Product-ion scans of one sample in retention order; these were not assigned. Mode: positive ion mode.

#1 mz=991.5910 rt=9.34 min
high (20 to 50%): [740.3575,741.3632,825.4525,905.4849,975.5573]
top (over 50%): [824.4506,864.4835,865.4767,973.5472,974.5506]

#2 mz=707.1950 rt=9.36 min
low (up to 5%): [706.5140,707.2512,707.4930]
mid (5 to 20%): [707.3951]
top (over 50%): [707.1686]

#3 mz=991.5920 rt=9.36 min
mid (5 to 20%): [863.4765,904.5109]
high (20 to 50%): [824.4504,905.4873,906.4883,945.5152,974.5521]
top (over 50%): [864.4820,865.4775,973.5481]

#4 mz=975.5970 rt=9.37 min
low (up to 5%): [974.5513,975.4695,975.6628]
top (over 50%): [975.5646]

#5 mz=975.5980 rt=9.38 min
top (over 50%): [957.5694]

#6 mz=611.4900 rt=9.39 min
mid (5 to 20%): [261.2219,334.2466]
high (20 to 50%): [241.1945,336.2632,519.4162,594.4594]
top (over 50%): [259.2048,333.2433,335.2578,593.4553]

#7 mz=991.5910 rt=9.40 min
high (20 to 50%): [864.4822,866.4625,904.5120,906.4918,946.5186]
top (over 50%): [865.4626,905.4894,945.5162,973.5486,974.5532]

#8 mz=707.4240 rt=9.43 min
low (up to 5%): [706.5234,707.4814]
mid (5 to 20%): [707.1689]
top (over 50%): [707.3975]

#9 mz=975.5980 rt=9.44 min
low (up to 5%): [974.5507,975.4664,975.6594]
top (over 50%): [975.5645]

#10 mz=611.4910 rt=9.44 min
mid (5 to 20%): [260.2114]
high (20 to 50%): [241.1929,261.2201,336.2616,519.4196,594.4578]
top (over 50%): [259.2066,333.2438,335.2582,593.4550]

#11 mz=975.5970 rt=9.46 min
low (up to 5%): [975.6623]
mid (5 to 20%): [974.5526]
top (over 50%): [975.5634]

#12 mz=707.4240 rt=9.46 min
low (up to 5%): [706.4029,706.4580,706.5228,707.6208]
mid (5 to 20%): [707.4923]
high (20 to 50%): [707.1690]
top (over 50%): [707.3970]

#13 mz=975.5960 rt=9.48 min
top (over 50%): [973.5489]

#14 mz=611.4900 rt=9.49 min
mid (5 to 20%): [161.1326,173.1312,334.2500]
high (20 to 50%): [241.1955,336.2658,594.4643]
top (over 50%): [259.2042,333.2415,335.2579,593.4551]

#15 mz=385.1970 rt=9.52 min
mid (5 to 20%): [109.1032,147.0698,275.2333,281.0502,297.7388,366.3274,367.3350]
high (20 to 50%): [105.0694,371.2955]
top (over 50%): [324.3280]

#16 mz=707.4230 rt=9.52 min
low (up to 5%): [706.3358,706.4386,706.5118,706.5732,707.5555,707.6119]
mid (5 to 20%): [707.4962]
high (20 to 50%): [707.1667]
top (over 50%): [707.3968]

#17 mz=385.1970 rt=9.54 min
high (20 to 50%): [97.1010,105.0708,111.0465,184.0766,247.2449,345.2380,368.3870,371.2947]
top (over 50%): [324.3267,343.1320]

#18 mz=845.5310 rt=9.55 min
high (20 to 50%): [575.5030,576.5059,589.4852,703.4308,760.4302,799.4706,827.5090,828.4873]
top (over 50%): [702.4317,759.4274]

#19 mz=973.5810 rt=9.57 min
low (up to 5%): [972.5143,972.5720,972.6450,973.4321,973.6466,973.7059]
top (over 50%): [973.5486]

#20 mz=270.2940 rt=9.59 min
low (up to 5%): [57.0703,159.1677,187.1055]
mid (5 to 20%): [71.0852,159.1577]
top (over 50%): [158.1549]

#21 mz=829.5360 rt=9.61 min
top (over 50%): [184.0742]

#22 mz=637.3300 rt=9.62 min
low (up to 5%): [133.0861,385.1796,583.2529,622.6165,623.5021]
mid (5 to 20%): [283.2612,311.2929,525.1806]
high (20 to 50%): [582.2448]
top (over 50%): [581.2440]

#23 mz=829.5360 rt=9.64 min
top (over 50%): [519.2933]

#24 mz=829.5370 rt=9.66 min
top (over 50%): [184.0735]

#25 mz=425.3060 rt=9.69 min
mid (5 to 20%): [301.1399,315.1199,365.1938,387.1794]
high (20 to 50%): [386.1813]
top (over 50%): [385.1782]

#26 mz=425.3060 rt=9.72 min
low (up to 5%): [281.1409,324.3220,343.1371,366.1963]
mid (5 to 20%): [301.1434,315.1214,365.1949,387.1794]
high (20 to 50%): [386.1812]
top (over 50%): [385.1787]

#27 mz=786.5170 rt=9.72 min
low (up to 5%): [646.4950,770.5290]
mid (5 to 20%): [185.0761,613.4471,614.4485,646.4689,747.3643,754.4677]
high (20 to 50%): [645.4724]
top (over 50%): [184.0740]

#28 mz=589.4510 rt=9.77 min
high (20 to 50%): [133.0830,142.9492,549.3902,573.3997]
top (over 50%): [527.1176,533.2546]

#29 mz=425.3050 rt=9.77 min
low (up to 5%): [239.2397,315.1172,324.3267,366.1997]
mid (5 to 20%): [301.1435,343.1342,365.1941,387.1766]
high (20 to 50%): [386.1821]
top (over 50%): [385.1787]

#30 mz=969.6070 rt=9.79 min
low (up to 5%): [968.5626,969.6761]
top (over 50%): [969.5746]

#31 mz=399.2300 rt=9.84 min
high (20 to 50%): [57.0698,100.0760,199.0734,283.2649,299.1645,357.1478]
top (over 50%): [156.1386,243.0729]

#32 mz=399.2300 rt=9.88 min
high (20 to 50%): [57.0695,296.2952,311.2951,358.1488]
top (over 50%): [156.1396,199.0726,243.0739,283.2639,299.1600,357.1450]

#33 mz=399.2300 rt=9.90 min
high (20 to 50%): [100.0753,101.0948,243.0722,311.2979]
top (over 50%): [156.1391,199.0715,283.2642,299.1660,357.1495,358.1534]

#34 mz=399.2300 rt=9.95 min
mid (5 to 20%): [83.0847]
high (20 to 50%): [156.1378,243.0740,296.2942,311.2956,358.1506]
top (over 50%): [199.0735,283.2634,299.1618,357.1489]

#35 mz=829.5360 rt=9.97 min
mid (5 to 20%): [743.4347]
high (20 to 50%): [661.3926,663.4025,691.4018,702.4306,703.4216]
top (over 50%): [578.3069,662.3986,811.4955,812.4991]

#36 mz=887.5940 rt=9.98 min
mid (5 to 20%): [335.2589,592.2640,610.4517,870.5607]
high (20 to 50%): [591.2581,608.2563,609.4488,610.2740,869.5555]
top (over 50%): [609.2697]

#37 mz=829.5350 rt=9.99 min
high (20 to 50%): [661.3906,663.4020,691.4001,703.4196,743.4337]
top (over 50%): [578.3052,662.3982,702.4292,811.4951,812.4989]

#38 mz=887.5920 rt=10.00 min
mid (5 to 20%): [592.2608,610.4511,870.5583]
high (20 to 50%): [335.2590,591.2587,608.2579,609.4514,610.2758,869.5552]
top (over 50%): [609.2679]

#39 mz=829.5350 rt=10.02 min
mid (5 to 20%): [701.4213]
high (20 to 50%): [578.3058,662.3992,704.4200,743.4352,744.4373,812.4989]
top (over 50%): [702.4305,703.4211,811.4957]

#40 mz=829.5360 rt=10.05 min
mid (5 to 20%): [784.4680]
high (20 to 50%): [704.4108,742.4608,744.4387,783.4653,812.5009]
top (over 50%): [702.4308,703.4124,743.4376,811.4963]

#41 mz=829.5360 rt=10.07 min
mid (5 to 20%): [741.4536]
high (20 to 50%): [704.4077,744.4403,784.4694,811.4971,812.4999]
top (over 50%): [703.4052,742.4614,743.4403,783.4656]

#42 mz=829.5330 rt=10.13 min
mid (5 to 20%): [184.0753,704.4091,742.4595,744.4408]
high (20 to 50%): [703.4047,743.4370,784.4680,811.4965,812.5005]
top (over 50%): [783.4660]

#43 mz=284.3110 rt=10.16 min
high (20 to 50%): [240.2319]
top (over 50%): [88.0760,102.0902]

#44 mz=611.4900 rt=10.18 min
mid (5 to 20%): [241.1979,260.2111,261.2211]
high (20 to 50%): [336.2603,519.4180,594.4592]
top (over 50%): [259.2063,333.2429,335.2578,593.4571]

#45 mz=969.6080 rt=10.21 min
mid (5 to 20%): [844.4734]
high (20 to 50%): [842.4985,882.5287,924.5349,952.5653]
top (over 50%): [843.4821,883.5005,884.5061,923.5334,951.5629]

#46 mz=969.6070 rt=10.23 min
mid (5 to 20%): [844.4794,885.5060]
high (20 to 50%): [843.4718,882.5267,884.5062,924.5380,951.5663,952.5659]
top (over 50%): [883.5056,923.5325]

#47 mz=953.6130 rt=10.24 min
low (up to 5%): [952.5720,953.4911]
mid (5 to 20%): [953.6769]
top (over 50%): [953.5817]

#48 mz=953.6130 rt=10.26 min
low (up to 5%): [952.5608,953.4921,953.6733]
top (over 50%): [953.5800]

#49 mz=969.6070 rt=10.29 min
mid (5 to 20%): [842.4946,883.5141,884.5049,952.5905,953.5729]
high (20 to 50%): [844.4634,951.5600]
top (over 50%): [843.4722,923.5323,924.5340]

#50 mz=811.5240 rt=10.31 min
mid (5 to 20%): [355.0676,519.2955,778.5370,794.5325]
top (over 50%): [184.0739]

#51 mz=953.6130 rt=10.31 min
low (up to 5%): [952.5673,953.4844]
mid (5 to 20%): [953.6736]
top (over 50%): [953.5803]

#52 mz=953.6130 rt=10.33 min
low (up to 5%): [952.5643,953.4865]
mid (5 to 20%): [953.6725]
top (over 50%): [953.5797]

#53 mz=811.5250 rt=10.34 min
mid (5 to 20%): [281.0503,533.2725,778.5385,779.5359,794.5330,795.5378]
high (20 to 50%): [355.0712]
top (over 50%): [184.0741]

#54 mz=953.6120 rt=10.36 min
low (up to 5%): [953.4781]
mid (5 to 20%): [952.5681,953.6733]
top (over 50%): [953.5797]

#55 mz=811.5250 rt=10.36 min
low (up to 5%): [185.0777,221.0869,429.0918,779.5246]
mid (5 to 20%): [281.0522,355.0698,778.5385,794.5292,795.5317]
top (over 50%): [184.0740]

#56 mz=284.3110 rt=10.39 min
top (over 50%): [167.0836,240.2310]

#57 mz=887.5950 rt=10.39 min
mid (5 to 20%): [592.2643,607.2537,611.2734,853.4689,869.5585,870.5566]
high (20 to 50%): [591.2577,608.2561,610.2723]
top (over 50%): [609.2691]

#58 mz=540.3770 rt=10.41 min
top (over 50%): [104.0956,255.2833]

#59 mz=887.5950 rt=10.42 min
mid (5 to 20%): [575.2637,592.2599,607.2535,611.2736,869.5615,870.5674]
high (20 to 50%): [591.2606,608.2587,610.2733]
top (over 50%): [609.2698]

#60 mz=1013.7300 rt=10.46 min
top (over 50%): [927.6511]

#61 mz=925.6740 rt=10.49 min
low (up to 5%): [925.5232,925.5652,925.7361]
top (over 50%): [925.6434]

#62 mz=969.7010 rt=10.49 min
top (over 50%): [883.6245]

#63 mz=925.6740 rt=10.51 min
low (up to 5%): [925.5492,925.7335]
top (over 50%): [925.6418]

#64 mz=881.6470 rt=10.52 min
top (over 50%): [607.2570]

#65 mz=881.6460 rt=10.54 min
top (over 50%): [607.2568]

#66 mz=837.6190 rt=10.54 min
low (up to 5%): [837.5000,837.6791]
top (over 50%): [837.5901]

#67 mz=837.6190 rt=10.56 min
low (up to 5%): [837.6779]
top (over 50%): [837.5897]

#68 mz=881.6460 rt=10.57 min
high (20 to 50%): [795.5657]
top (over 50%): [607.2541]

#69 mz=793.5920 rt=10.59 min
top (over 50%): [184.0736,778.5375]

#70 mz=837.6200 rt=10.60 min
top (over 50%): [795.4998]

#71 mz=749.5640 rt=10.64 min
low (up to 5%): [749.4589,749.6169]
top (over 50%): [749.5375]

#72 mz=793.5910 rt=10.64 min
high (20 to 50%): [779.5388]
top (over 50%): [184.0742,778.5349]

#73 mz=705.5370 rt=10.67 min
low (up to 5%): [705.4301,705.5881]
top (over 50%): [705.5112]

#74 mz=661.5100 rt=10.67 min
top (over 50%): [551.3259,607.3895]

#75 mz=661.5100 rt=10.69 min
top (over 50%): [551.3252,607.3904,608.3968]

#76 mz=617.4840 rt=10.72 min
low (up to 5%): [617.1140,617.3951,617.5324]
top (over 50%): [617.4592]

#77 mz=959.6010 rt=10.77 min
top (over 50%): [681.3431]

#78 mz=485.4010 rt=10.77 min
top (over 50%): [341.0188]

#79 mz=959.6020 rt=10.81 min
top (over 50%): [681.3448]

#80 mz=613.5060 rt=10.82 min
mid (5 to 20%): [539.4470]
high (20 to 50%): [259.2065,261.2220,333.2424,336.2621,337.2730,521.4344,596.4756]
top (over 50%): [335.2581,595.4726]

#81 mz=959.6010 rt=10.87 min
top (over 50%): [681.3451]

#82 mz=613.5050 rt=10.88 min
mid (5 to 20%): [539.4455]
high (20 to 50%): [259.2060,261.2223,333.2424,336.2620,521.4343,596.4756]
top (over 50%): [335.2587,337.2740,595.4720]

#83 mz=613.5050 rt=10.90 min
mid (5 to 20%): [539.4470]
high (20 to 50%): [259.2047,261.2208,333.2420,336.2617,521.4346,596.4753]
top (over 50%): [335.2579,337.2719,595.4711]

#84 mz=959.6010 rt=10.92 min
low (up to 5%): [959.4751,959.6627,959.7308]
top (over 50%): [959.5684]

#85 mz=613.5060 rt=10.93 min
mid (5 to 20%): [597.4796]
high (20 to 50%): [259.2057,261.2205,333.2422,336.2634,521.4395,596.4748]
top (over 50%): [335.2574,337.2709,595.4727]

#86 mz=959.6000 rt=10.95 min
top (over 50%): [681.3456]

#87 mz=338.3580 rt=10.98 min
low (up to 5%): [83.0863,258.2684,281.0522,298.3092,303.3047,321.3144]
mid (5 to 20%): [257.2668]
top (over 50%): [256.2639]

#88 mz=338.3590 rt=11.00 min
low (up to 5%): [83.0868,97.1012,111.1163,135.1157,281.0535,298.3098,303.3055,321.3133]
mid (5 to 20%): [257.2662]
top (over 50%): [256.2635]

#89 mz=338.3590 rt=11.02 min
low (up to 5%): [83.0858,97.1018,135.1173,281.0517,322.3208]
mid (5 to 20%): [257.2677,298.3097,303.3040,321.3152]
top (over 50%): [256.2636]

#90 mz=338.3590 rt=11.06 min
mid (5 to 20%): [83.0863,95.0874,97.1008,111.1189,135.1174,257.2686,298.3113,303.3048,321.3163]
top (over 50%): [256.2643]

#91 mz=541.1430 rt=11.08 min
low (up to 5%): [540.5230,541.1864,541.3676,541.4026,541.4578]
top (over 50%): [541.1213]

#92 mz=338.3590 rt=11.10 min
high (20 to 50%): [83.0867,97.1017,111.1174,114.0920,135.1175,149.1335,322.3192]
top (over 50%): [256.2637,303.3048,321.3155]

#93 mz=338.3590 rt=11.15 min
high (20 to 50%): [83.0861,95.0862,97.1019,111.1174,114.0923,135.1178,149.1333,322.3191]
top (over 50%): [303.3049,321.3158]

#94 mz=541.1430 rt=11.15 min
low (up to 5%): [541.1886,541.3724]
top (over 50%): [541.1212]

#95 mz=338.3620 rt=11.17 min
high (20 to 50%): [83.0861,95.0864,97.1020,109.1020,111.1176,135.1178,149.1333,322.3192]
top (over 50%): [303.3053,321.3160]

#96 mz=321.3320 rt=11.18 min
mid (5 to 20%): [81.0708,123.1185]
high (20 to 50%): [83.0862,95.0863,97.1021,109.1018,282.0516,283.0498]
top (over 50%): [281.0515,303.3056]

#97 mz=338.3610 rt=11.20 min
high (20 to 50%): [83.0861,95.0862,97.1020,109.1020,111.1175,135.1178,149.1335,322.3195]
top (over 50%): [303.3051,321.3160]

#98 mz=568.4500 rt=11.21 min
high (20 to 50%): [119.0862,133.1020,145.1020,147.1173,175.1488,339.2644,430.3231,477.3679]
top (over 50%): [338.2607,476.3651]

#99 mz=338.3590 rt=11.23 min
high (20 to 50%): [83.0861,95.0863,97.1018,109.1017,111.1175,114.0924,135.1176,149.1334]
top (over 50%): [303.3052,321.3159]

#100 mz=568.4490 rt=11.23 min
high (20 to 50%): [119.0866,133.1024,145.1016,147.1181,175.1488,339.2646,430.3228,477.3700]
top (over 50%): [338.2614,476.3651]

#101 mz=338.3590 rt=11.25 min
high (20 to 50%): [83.0860,97.1018,109.1020,111.1178,114.0923,135.1176,256.2638,322.3189]
top (over 50%): [303.3048,321.3161]

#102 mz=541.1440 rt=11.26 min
low (up to 5%): [541.0558,541.1928,541.4383]
top (over 50%): [541.1219]

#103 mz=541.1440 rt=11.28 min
low (up to 5%): [541.1929,541.4382]
top (over 50%): [541.1220]

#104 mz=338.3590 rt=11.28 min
high (20 to 50%): [83.0860,95.0862,97.1021,109.1023,111.1178,135.1178,149.1336,256.2636]
top (over 50%): [303.3052,321.3164]

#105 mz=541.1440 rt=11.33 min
low (up to 5%): [541.1932,541.3207,541.4380]
top (over 50%): [541.1218]

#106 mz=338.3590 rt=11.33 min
high (20 to 50%): [83.0861,111.1175,114.0919,135.1175,149.1338,256.2641,322.3182]
top (over 50%): [97.1021,303.3043,321.3145]

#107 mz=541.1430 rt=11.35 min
low (up to 5%): [541.1933,541.3199,541.4374]
top (over 50%): [541.1216]

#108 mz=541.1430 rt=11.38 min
low (up to 5%): [541.1932,541.3196,541.4383]
top (over 50%): [541.1217]

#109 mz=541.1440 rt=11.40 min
low (up to 5%): [541.0503,541.1920,541.4384]
top (over 50%): [541.1214]

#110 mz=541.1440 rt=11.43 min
low (up to 5%): [541.1917,541.4452]
top (over 50%): [541.1216]

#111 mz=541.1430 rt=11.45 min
low (up to 5%): [540.3481,540.5286,541.0535,541.1911]
top (over 50%): [541.1218]

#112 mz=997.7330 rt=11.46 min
low (up to 5%): [997.5944,997.7945]
top (over 50%): [997.6999]

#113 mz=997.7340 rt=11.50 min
low (up to 5%): [997.5999,997.7969]
top (over 50%): [997.6995]

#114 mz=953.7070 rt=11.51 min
low (up to 5%): [953.5784,953.7715,954.0882]
top (over 50%): [953.6736]

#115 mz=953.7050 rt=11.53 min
low (up to 5%): [953.5013,953.5740,953.7726,954.0874]
top (over 50%): [953.6730]

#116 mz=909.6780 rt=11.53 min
low (up to 5%): [909.5436,909.7438,910.0528]
top (over 50%): [909.6467]

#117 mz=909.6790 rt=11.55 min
low (up to 5%): [909.5421,909.7457,909.9084,910.0511]
top (over 50%): [909.6479]

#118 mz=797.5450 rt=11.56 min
high (20 to 50%): [133.0870,520.2963]
top (over 50%): [519.2936]

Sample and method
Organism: Camellia sinensis
Material: green tea
Project: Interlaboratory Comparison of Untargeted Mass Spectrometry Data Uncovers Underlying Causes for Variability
